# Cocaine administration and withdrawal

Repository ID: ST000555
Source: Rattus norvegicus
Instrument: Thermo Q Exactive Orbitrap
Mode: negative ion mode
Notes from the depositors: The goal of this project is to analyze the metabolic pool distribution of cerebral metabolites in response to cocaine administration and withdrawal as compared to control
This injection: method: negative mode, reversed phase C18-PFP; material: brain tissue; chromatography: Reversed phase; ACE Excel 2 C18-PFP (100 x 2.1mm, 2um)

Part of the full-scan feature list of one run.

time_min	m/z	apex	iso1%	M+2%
5.82	507.4	8.3e3	-	-
5.82	424.7	8.2e3	-	-
5.82	607.7	8.2e3	-	-
5.82	458.6	6.8e3	-	-
5.82	508.7	6.6e3	-	-
5.82	267.3	6.5e3	-	-
5.82	553.3	6.2e3	-	-
5.82	854.9	6.0e3	-	-
5.83	922.9	2.0e4	-	-
5.83	910.3	1.8e4	-	-
5.83	917.5	1.6e4	-	-
5.83	955.8	1.3e4	-	-
5.83	618.7	1.1e4	-	-
5.83	600.7	9.8e3	-	-
5.83	740.8	9.4e3	-	-
5.83	247.2	8.3e3	-	-
5.83	111.1	7.7e3	-	-
5.83	681.1	7.5e3	-	-
5.83	941.0	7.0e3	-	-
5.83	827.0	7.0e3	-	-
5.83	896.9	3.0e4	-	-
5.83	265.3	1.7e4	-	-
5.83	443.4	1.6e4	-	-
5.83	909.8	1.5e4	-	-
5.83	969.2	1.5e4	-	-
5.83	992.9	1.0e4	-	-
5.83	937.4	1.0e4	-	-
5.83	653.4	9.6e3	-	-
5.83	707.4	8.8e3	-	-
5.83	722.5	8.3e3	-	-
5.83	842.7	6.1e3	-	-
5.84	944.0	1.8e4	-	-
5.84	919.3	1.8e4	85	-
5.84	341.3	1.4e4	-	-
5.84	917.1	1.3e4	-	-
5.84	984.9	1.1e4	-	-
5.84	977.8	9.8e3	-	-
5.84	953.4	9.0e3	-	-
5.84	933.4	7.5e3	-	-
5.84	879.2	7.0e3	-	-
5.84	625.4	6.6e3	-	-
5.85	938.2	2.1e4	-	-
5.85	944.3	1.7e4	-	-
5.85	973.2	1.4e4	55	-
5.85	809.7	1.1e4	-	-
5.85	986.8	1.0e4	-	-
5.85	808.7	9.5e3	-	-
5.85	823.8	8.1e3	-	-
5.85	964.3	7.7e3	-	-
5.85	141.1	5.8e3	-	-
5.86	904.5	3.7e4	-	-
5.86	924.3	2.7e4	38	-
5.86	786.4	2.3e4	-	-
5.86	923.4	1.6e4	-	-
5.86	916.6	1.2e4	-	-
5.86	996.1	1.0e4	93	-
5.86	865.2	9.9e3	-	-
5.86	866.5	9.5e3	-	-
5.86	995.1	8.8e3	-	-
5.86	818.2	7.9e3	-	-
5.86	897.3	4.0e4	-	-
5.86	400.3	2.6e4	-	-
5.86	958.3	1.6e4	-	-
5.86	360.4	1.3e4	-	-
5.86	657.0	1.2e4	-	-
5.86	825.6	1.2e4	-	-
5.86	968.1	1.0e4	-	-
5.86	452.4	9.2e3	-	-
5.86	778.8	8.6e3	-	-
5.86	250.6	8.5e3	-	-
5.86	343.4	8.0e3	-	-
5.86	798.5	7.9e3	-	-
5.86	994.1	7.6e3	-	-
5.86	700.7	7.0e3	-	-
5.86	869.4	6.7e3	-	-
5.86	840.1	6.3e3	-	-
5.87	622.7	4.1e4	-	-
5.87	690.6	1.9e4	-	-
5.87	899.2	1.7e4	-	-
5.87	199.2	1.6e4	-	-
5.87	920.7	1.5e4	-	-
5.87	870.7	1.4e4	-	-
5.87	607.1	1.4e4	36	-
5.87	669.7	1.4e4	-	-
5.87	850.6	1.4e4	-	-
5.87	689.5	1.3e4	-	-
5.87	853.5	1.3e4	-	-
5.87	977.4	1.2e4	-	-
5.87	667.6	1.1e4	-	-
5.87	591.6	8.9e3	-	-
5.88	492.4	3.0e4	-	-
5.88	885.9	2.1e4	-	-
5.88	640.9	2.0e4	-	-
5.88	837.6	1.7e4	-	-
5.88	636.8	9.3e3	-	-
5.88	642.8	8.8e3	-	-
5.88	644.5	7.9e3	-	-
5.88	656.2	6.9e3	-	-
5.88	521.5	6.3e3	-	-
5.88	223.2	5.7e3	-	-
5.88	638.8	4.2e4	-	-
5.88	620.0	3.8e4	33	-
5.88	930.2	1.7e4	74	-
5.88	461.8	1.7e4	-	-
5.88	879.6	1.4e4	-	-
5.88	969.9	1.3e4	-	-
5.88	929.4	1.3e4	-	-
5.88	693.8	1.2e4	-	-
5.88	701.4	1.2e4	-	-
5.88	858.5	1.1e4	-	-
5.88	766.0	9.1e3	-	-
5.88	872.2	9.0e3	-	-
5.88	711.8	8.9e3	-	-
5.88	796.6	7.4e3	-	-
5.88	477.5	7.3e3	-	-
5.88	323.7	6.8e3	-	-
5.88	730.6	6.6e3	-	-
5.88	251.1	6.0e3	-	-
5.89	368.4	4.9e4	-	-
5.89	325.2	3.0e4	-	-
5.89	606.2	2.7e4	-	-
5.89	388.7	2.2e4	-	-
5.89	761.5	2.1e4	-	-
5.89	640.1	1.8e4	-	-
5.89	173.0	1.7e4	-	-
5.89	374.6	1.0e4	-	-
5.89	690.8	1.0e4	-	-
5.89	934.7	9.8e3	-	-
5.89	846.5	9.5e3	-	-
5.89	844.3	9.4e3	-	-
5.89	589.9	7.2e3	-	-
5.89	123.0	6.9e3	-	-
5.89	716.5	6.5e3	-	-
5.89	193.2	6.2e3	-	-
5.89	316.3	5.8e3	-	-
5.90	462.4	4.8e4	38	-
5.90	595.3	3.0e4	-	-
5.90	687.9	2.6e4	69	-
5.90	914.5	2.3e4	-	-
5.90	566.3	2.2e4	-	-
5.90	115.0	2.0e4	-	-
5.90	906.3	1.9e4	54	-
5.90	681.6	1.9e4	-	-
5.90	927.4	1.6e4	-	-
5.90	945.2	1.5e4	-	-
5.90	635.8	1.4e4	-	-
5.90	983.0	1.3e4	85	-
5.90	975.9	1.2e4	-	-
5.90	971.4	1.2e4	-	-
5.90	394.2	1.1e4	-	-
5.90	423.0	1.1e4	-	-
5.90	135.0	9.7e3	-	-
5.90	793.4	9.6e3	-	-
5.90	822.7	9.5e3	-	-
5.90	775.6	9.1e3	-	-
5.90	993.3	8.9e3	-	-
5.90	755.6	8.5e3	-	-
5.90	663.7	8.5e3	-	-
5.90	151.0	7.4e3	-	-
5.90	465.7	7.0e3	-	-
5.90	383.8	5.8e3	-	-
5.90	284.5	2.7e4	-	-
5.90	631.6	1.7e4	-	-
5.90	297.3	1.7e4	-	-
5.90	475.5	1.0e4	-	-
5.90	773.1	9.9e3	-	-
5.90	932.0	9.2e3	-	-
5.90	772.3	7.8e3	-	-
5.91	791.6	1.2e4	35	-
5.91	745.0	1.0e4	-	-
5.91	533.2	9.1e3	-	-
5.91	788.5	7.2e3	-	-
5.91	807.5	6.3e3	-	-
5.91	723.7	5.8e3	-	-
5.92	882.9	2.7e4	-	-
5.92	435.3	2.4e4	24	-
5.92	540.3	2.3e4	39	-
5.92	382.3	1.5e4	-	-
5.92	911.2	1.4e4	-	-
5.92	850.7	1.3e4	-	-
5.92	355.1	1.1e4	-	-
5.92	578.2	1.1e4	-	-
5.92	573.1	9.8e3	-	-
5.92	341.3	5.0e4	25	-
5.92	569.3	4.9e4	-	-
5.92	241.3	4.2e4	13	-
5.92	500.0	2.1e4	-	-
5.92	429.3	2.1e4	34	-
5.92	897.0	2.0e4	-	-
5.92	675.7	2.0e4	-	-
5.92	577.9	1.8e4	-	-
5.92	849.2	1.7e4	-	-
5.92	530.3	1.5e4	-	-
5.92	323.3	1.4e4	-	-
5.92	473.4	1.3e4	-	-
5.92	988.8	1.2e4	-	-
5.92	383.3	1.2e4	-	-
5.92	431.2	1.2e4	-	-
5.92	922.7	1.1e4	-	-
5.92	947.0	1.0e4	-	-
5.92	474.4	9.7e3	-	-
5.92	724.8	9.5e3	-	-
5.92	307.3	9.2e3	-	-
5.92	592.2	8.9e3	-	-
5.92	794.7	8.7e3	-	-
5.92	995.9	7.8e3	-	-
5.92	538.6	7.6e3	-	-
5.92	412.7	7.5e3	-	-
5.92	951.6	7.4e3	-	-
5.92	231.2	6.3e3	-	-
5.92	779.6	6.3e3	-	-
5.93	639.8	4.1e4	-	-
5.93	400.4	2.5e4	-	-
5.93	763.6	2.1e4	-	-
5.93	339.4	1.7e4	-	-
5.93	848.1	1.4e4	-	-
5.93	726.7	1.3e4	-	-
5.93	577.3	1.2e4	-	-
5.93	512.4	1.2e4	-	-
5.93	829.7	1.1e4	-	-
5.93	945.7	1.0e4	-	-
5.93	630.8	1.0e4	-	-
5.93	927.0	1.0e4	-	-
5.93	740.9	1.0e4	-	-
5.93	205.2	9.7e3	-	-
5.93	921.5	9.0e3	-	-
5.93	826.9	8.2e3	-	-
5.93	501.4	7.4e3	-	-
5.93	532.2	6.7e3	-	-
5.93	197.2	6.2e3	-	-
5.93	670.5	5.9e3	-	-
5.94	760.6	2.7e4	-	-
5.94	542.0	2.7e4	-	-
5.94	980.6	2.2e4	-	-
5.94	741.6	1.6e4	-	-
5.94	878.3	1.6e4	-	-
5.94	669.1	7.7e3	-	-
5.94	994.9	7.1e3	-	-
5.94	449.4	6.1e3	-	-
5.94	433.4	2.5e4	-	-
5.94	958.9	1.6e4	-	-
5.94	637.4	1.2e4	53	-
5.94	653.6	1.1e4	-	-
5.94	749.5	6.3e3	-	-
5.95	886.5	3.1e4	-	-
5.95	892.3	2.4e4	44	-
5.95	719.7	2.3e4	-	-
5.95	899.9	2.2e4	-	-
5.95	908.9	1.8e4	-	-
5.95	847.5	1.7e4	-	-
5.95	871.5	1.4e4	-	-
5.95	731.7	1.4e4	-	-
5.95	992.6	1.3e4	-	-
5.95	858.7	1.1e4	-	-
5.95	684.5	1.1e4	-	-
5.95	739.6	1.1e4	-	-
5.95	682.5	1.1e4	-	-
5.95	823.2	1.0e4	-	-
5.95	169.1	9.0e3	-	-
5.95	968.1	8.5e3	-	-
5.95	884.6	7.7e3	-	-
5.95	201.1	7.7e3	-	-
5.95	999.1	7.5e3	-	-
5.95	619.3	7.3e3	-	-
5.95	865.7	5.6e3	-	-
5.96	418.3	4.5e4	-	-
5.96	645.6	4.5e4	-	-
5.96	742.7	4.2e4	62	-
5.96	979.3	3.7e4	-	-
5.96	389.3	3.4e4	-	-
5.96	856.3	3.0e4	-	-
5.96	437.2	2.8e4	-	-
5.96	848.6	2.4e4	-	-
5.96	757.0	2.2e4	-	-
5.96	826.5	1.9e4	-	-
5.96	976.9	1.9e4	-	-
5.96	812.5	1.9e4	44	-
5.96	933.1	1.9e4	-	-
5.96	438.2	1.8e4	40	-
5.96	723.2	1.8e4	-	-
5.96	953.8	1.7e4	55	-
5.96	371.2	1.6e4	-	-
5.96	955.5	1.5e4	-	-
5.96	159.0	1.5e4	-	-
5.96	803.6	1.3e4	-	-
5.96	374.3	1.3e4	-	-
5.96	625.5	1.2e4	-	-
5.96	350.4	1.1e4	-	-
5.96	725.4	1.1e4	-	-
5.96	984.3	1.0e4	-	-
5.96	808.2	9.6e3	-	-
5.96	695.4	7.9e3	-	-
5.96	809.5	7.7e3	-	-
5.96	539.4	5.7e3	-	-
5.96	273.2	4.9e4	19	16
5.96	560.6	4.5e4	-	-
5.96	335.3	4.0e4	-	-
5.96	632.6	3.4e4	-	-
5.96	662.7	3.3e4	-	-
5.96	407.2	3.0e4	-	-
5.96	762.6	2.9e4	-	-
5.96	928.2	2.9e4	51	-
5.96	987.9	2.6e4	-	-
5.96	245.3	2.6e4	-	-
5.96	909.5	2.4e4	-	-
5.96	764.6	2.4e4	58	-
5.96	691.2	2.2e4	-	-
5.96	726.3	2.0e4	62	-
5.96	834.4	2.0e4	-	-
5.96	952.3	1.9e4	-	-
5.96	729.6	1.8e4	-	-
5.96	692.6	1.8e4	-	-
5.96	853.5	1.7e4	-	-
5.96	451.4	1.7e4	-	-
5.96	685.6	1.7e4	-	-
5.96	189.0	1.6e4	-	-
5.96	971.9	1.6e4	-	-
5.96	918.4	1.4e4	86	-
5.96	926.0	1.3e4	-	-
5.96	930.7	1.3e4	-	-
5.96	688.5	1.3e4	-	-
5.96	206.4	1.2e4	-	-
5.96	895.8	1.2e4	-	-
5.96	703.8	1.2e4	-	-
5.96	958.0	1.2e4	-	-
5.96	295.3	1.2e4	-	-
5.96	535.5	1.2e4	-	-
5.96	792.8	1.1e4	-	-
5.96	500.9	1.1e4	-	-
5.96	165.0	1.0e4	-	-
5.96	736.5	9.7e3	-	-
5.96	313.3	8.0e3	-	-
5.96	249.2	8.0e3	-	-
5.96	609.5	7.4e3	-	-
5.96	193.1	6.9e3	-	-
5.96	221.2	6.9e3	-	-
5.97	718.6	3.4e4	-	-
5.97	966.6	2.9e4	45	-
5.97	742.2	2.6e4	-	-
5.97	836.1	2.4e4	-	-
5.97	872.7	2.4e4	-	-
5.97	711.1	2.2e4	-	-
5.97	455.1	1.8e4	-	-
5.97	773.6	1.7e4	-	-
5.97	428.8	1.5e4	-	-
5.97	821.3	1.4e4	54	-
5.97	183.1	1.4e4	-	-
5.97	521.5	1.4e4	-	-
5.97	460.4	1.2e4	-	-
5.97	802.7	1.2e4	-	-
5.97	734.6	1.2e4	-	-
5.97	940.5	1.2e4	-	-
5.97	720.6	1.1e4	-	-
5.97	627.5	1.1e4	-	-
5.97	894.5	1.0e4	-	-
5.97	476.5	9.5e3	-	-
5.97	537.5	9.4e3	-	-
5.97	508.5	8.9e3	-	-
5.97	996.5	7.7e3	-	-
5.97	683.3	5.7e3	-	-
5.98	976.3	3.8e4	38	-
5.98	912.2	3.1e4	-	-
5.98	825.4	2.0e4	-	-
5.98	681.1	1.8e4	-	-
5.98	676.1	1.8e4	-	-
5.98	851.3	1.7e4	-	-
5.98	885.5	1.7e4	-	-
5.98	732.5	1.6e4	46	-
5.98	951.0	1.4e4	-	-
5.98	744.5	1.4e4	-	-
5.98	676.9	1.3e4	-	-
5.98	261.3	1.3e4	-	-
5.98	689.5	1.2e4	-	-
5.98	425.5	9.3e3	-	-
5.98	533.0	7.6e3	-	-
5.98	798.4	7.3e3	-	-
5.98	531.5	6.5e3	-	-
5.98	187.1	5.8e3	-	-
5.98	898.3	3.1e4	-	-
5.98	634.8	1.9e4	-	-
5.98	495.1	5.9e3	-	-
5.99	852.6	2.8e4	-	-
5.99	604.9	2.7e4	24	-
5.99	356.4	2.6e4	27	-
5.99	882.6	1.9e4	-	-
5.99	558.4	1.6e4	-	-
5.99	731.0	1.5e4	-	-
5.99	953.2	1.2e4	-	-
5.99	343.1	1.1e4	-	-
5.99	963.9	1.0e4	-	-
5.99	848.2	9.4e3	-	-
5.99	340.5	7.1e3	-	-
5.99	588.5	6.1e3	-	-
6.00	979.7	3.7e4	-	-
6.00	506.4	2.5e4	-	-
6.00	664.9	2.4e4	-	-
6.00	452.4	2.2e4	-	-
6.00	556.5	2.2e4	39	-
6.00	386.2	2.2e4	-	-
6.00	956.2	2.1e4	-	-
